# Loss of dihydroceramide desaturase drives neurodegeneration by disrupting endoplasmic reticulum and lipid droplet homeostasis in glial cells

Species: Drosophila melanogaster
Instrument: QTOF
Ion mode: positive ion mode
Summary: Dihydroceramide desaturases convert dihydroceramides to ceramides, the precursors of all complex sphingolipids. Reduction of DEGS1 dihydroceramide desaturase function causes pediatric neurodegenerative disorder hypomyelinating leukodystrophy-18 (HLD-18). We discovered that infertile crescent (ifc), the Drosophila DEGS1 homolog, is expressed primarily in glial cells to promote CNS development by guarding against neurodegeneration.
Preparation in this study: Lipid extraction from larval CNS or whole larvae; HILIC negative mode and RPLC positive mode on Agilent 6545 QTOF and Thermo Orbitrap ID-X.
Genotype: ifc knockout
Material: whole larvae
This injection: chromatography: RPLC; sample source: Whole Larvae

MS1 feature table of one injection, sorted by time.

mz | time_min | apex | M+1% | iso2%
402.282 | 1.63 | 2.1e3 | - | -
112.086 | 1.64 | 7.6e3 | - | -
332.241 | 1.64 | 4.9e3 | 26 | -
106.086 | 1.64 | 3.9e3 | - | -
262.047 | 1.64 | 2.9e3 | - | -
353.145 | 1.64 | 2.7e3 | - | -
373.068 | 1.64 | 2.0e3 | - | -
135.100 | 1.64 | 1.8e3 | - | -
336.230 | 1.64 | 1.7e3 | - | -
287.142 | 1.65 | 2.9e3 | - | -
388.305 | 1.65 | 2.8e3 | 33 | -
241.155 | 1.66 | 4.1e3 | - | -
185.077 | 1.66 | 2.8e3 | - | -
174.136 | 1.66 | 2.4e3 | - | -
239.114 | 1.67 | 4.8e3 | - | -
148.097 | 1.67 | 3.5e3 | - | -
348.189 | 1.67 | 2.3e3 | - | -
249.169 | 1.67 | 4.9e3 | 15 | -
271.151 | 1.67 | 4.6e3 | - | -
126.092 | 1.67 | 4.5e3 | - | -
88.085 | 1.67 | 2.5e3 | - | -
295.211 | 1.67 | 2.3e3 | - | -
283.217 | 1.68 | 3.5e3 | - | -
143.118 | 1.68 | 2.2e3 | - | -
333.167 | 1.68 | 1.4e3 | - | -
302.232 | 1.69 | 3.6e3 | 24 | -
242.284 | 1.69 | 3.5e3 | - | -
146.165 | 1.69 | 2.9e3 | - | -
290.144 | 1.69 | 2.1e3 | - | -
430.244 | 1.69 | 2.0e3 | - | -
910.835 | 1.69 | 1.7e3 | 82 | -
1373.735 | 1.69 | 1.5e3 | 144 | -
177.125 | 1.69 | 1.5e3 | - | -
232.165 | 1.70 | 6.8e3 | 24 | -
217.107 | 1.70 | 5.2e3 | - | -
759.382 | 1.70 | 4.1e3 | 44 | -
903.507 | 1.70 | 2.3e3 | 157 | -
118.122 | 1.70 | 2.0e3 | - | -
916.159 | 1.70 | 2.0e3 | 172 | -
239.089 | 1.70 | 1.9e3 | - | -
368.270 | 1.70 | 1.5e3 | - | -
113.081 | 1.70 | 1.4e3 | - | -
232.141 | 1.71 | 6.2e3 | - | -
911.502 | 1.71 | 2.1e3 | - | -
345.187 | 1.71 | 1.9e3 | - | -
570.343 | 1.71 | 1.5e3 | - | -
425.214 | 1.71 | 1.5e3 | - | -
358.180 | 1.72 | 3.2e3 | - | -
85.910 | 1.72 | 1.9e3 | - | -
185.116 | 1.72 | 1.6e3 | - | -
344.162 | 1.72 | 1.5e3 | - | -
367.296 | 1.72 | 1.4e3 | - | -
911.167 | 1.72 | 2.9e3 | - | -
257.057 | 1.72 | 2.7e3 | - | -
1016.510 | 1.72 | 1.5e3 | - | -
252.243 | 1.73 | 5.9e3 | 23 | -
83.910 | 1.73 | 4.0e3 | - | -
235.154 | 1.73 | 2.8e3 | - | -
122.096 | 1.73 | 1.8e3 | - | -
233.079 | 1.73 | 1.5e3 | - | -
324.238 | 1.74 | 8.7e3 | 20 | -
101.060 | 1.74 | 4.2e3 | - | -
1165.746 | 1.74 | 2.6e3 | 76 | 34
87.044 | 1.74 | 2.2e3 | - | -
273.110 | 1.74 | 1.8e3 | - | -
139.122 | 1.74 | 1.5e3 | - | -
314.233 | 1.75 | 1.0e4 | 19 | -
329.193 | 1.75 | 5.4e3 | 20 | -
345.169 | 1.75 | 2.7e3 | - | -
257.136 | 1.75 | 2.4e3 | - | -
289.202 | 1.75 | 2.2e3 | - | -
389.590 | 1.75 | 1.5e3 | - | -
583.378 | 1.76 | 8.3e3 | 60 | -
370.281 | 1.76 | 1.7e3 | - | -
347.183 | 1.77 | 9.1e3 | - | -
218.186 | 1.77 | 1.4e3 | - | -
1162.437 | 1.77 | 1.4e3 | - | -
326.254 | 1.77 | 7.4e3 | 19 | -
358.259 | 1.77 | 3.8e3 | - | -
296.258 | 1.77 | 3.7e3 | - | -
352.219 | 1.77 | 2.3e3 | - | -
125.107 | 1.77 | 1.9e3 | - | -
322.213 | 1.78 | 2.5e3 | - | -
242.124 | 1.80 | 2.1e3 | - | -
94.041 | 1.80 | 1.5e3 | - | -
282.146 | 1.81 | 4.3e3 | - | -
226.181 | 1.81 | 4.2e3 | - | -
244.191 | 1.81 | 3.5e3 | - | -
97.075 | 1.81 | 2.7e3 | - | -
266.172 | 1.81 | 2.7e3 | - | -
393.311 | 1.81 | 2.1e3 | - | -
123.088 | 1.81 | 1.8e3 | - | -
245.115 | 1.81 | 1.7e3 | - | -
332.331 | 1.81 | 1.4e3 | - | -
430.317 | 1.82 | 1.0e4 | 29 | -
207.159 | 1.82 | 6.1e3 | 22 | -
229.146 | 1.82 | 1.7e3 | - | -
238.120 | 1.82 | 1.6e3 | - | -
102.092 | 1.82 | 1.5e3 | - | -
163.132 | 1.82 | 4.3e3 | - | -
